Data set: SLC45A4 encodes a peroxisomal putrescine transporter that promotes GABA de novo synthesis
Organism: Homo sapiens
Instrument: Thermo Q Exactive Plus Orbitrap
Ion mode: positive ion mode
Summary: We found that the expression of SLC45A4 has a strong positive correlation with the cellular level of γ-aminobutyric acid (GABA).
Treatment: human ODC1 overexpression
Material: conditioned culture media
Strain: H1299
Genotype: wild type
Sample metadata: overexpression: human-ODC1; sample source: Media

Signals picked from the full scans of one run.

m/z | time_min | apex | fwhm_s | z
621.887 | 3.67 | 5.3e4 | 4 | -
268.212 | 3.67 | 4.9e4 | 18 | -
656.949 | 3.67 | 4.6e4 | 8 | -
135.115 | 3.68 | 1.2e5 | 8 | -
304.903 | 3.68 | 5.6e4 | 7 | -
541.893 | 3.68 | 5.5e4 | 8 | -
295.159 | 3.68 | 5.1e4 | 30 | -
400.254 | 3.68 | 4.9e4 | 34 | -
140.068 | 3.69 | 5.6e4 | 22 | -
672.409 | 3.70 | 4.9e4 | 9 | -
103.055 | 3.70 | 9.9e4 | 15 | -
280.954 | 3.70 | 6.6e4 | 25 | -
291.253 | 3.70 | 4.9e4 | 6 | -
116.107 | 3.71 | 4.7e4 | 6 | -
650.396 | 3.74 | 6.9e4 | 49 | -
74.061 | 3.74 | 5.1e4 | 14 | -
225.196 | 3.75 | 4.8e4 | 7 | -
403.102 | 3.75 | 4.8e4 | 4 | -
323.197 | 3.75 | 4.7e4 | 7 | -
574.913 | 3.75 | 2.3e5 | 8 | -
828.677 | 3.75 | 9.4e4 | 5 | -
166.055 | 3.75 | 5.4e4 | 14 | -
558.918 | 3.75 | 5.4e4 | 7 | -
610.930 | 3.75 | 5.3e4 | 5 | -
592.940 | 3.75 | 4.7e4 | 5 | -
204.994 | 3.76 | 1.4e5 | 34 | -
685.849 | 3.76 | 1.1e5 | 7 | -
183.062 | 3.76 | 5.3e4 | 25 | -
392.288 | 3.77 | 5.2e4 | 15 | -
198.186 | 3.77 | 4.5e4 | 21 | -
216.028 | 3.77 | 1.1e5 | 30 | -
584.859 | 3.77 | 5.0e4 | 3 | -
460.312 | 3.78 | 4.9e4 | 14 | -
95.025 | 3.78 | 4.6e4 | 4 | -
302.196 | 3.78 | 4.5e4 | 2 | -
479.862 | 3.78 | 5.3e4 | 3 | -
617.887 | 3.80 | 1.9e5 | 7 | -
591.939 | 3.80 | 1.6e5 | 6 | -
930.709 | 3.80 | 7.7e4 | 5 | -
666.827 | 3.80 | 6.0e4 | 6 | -
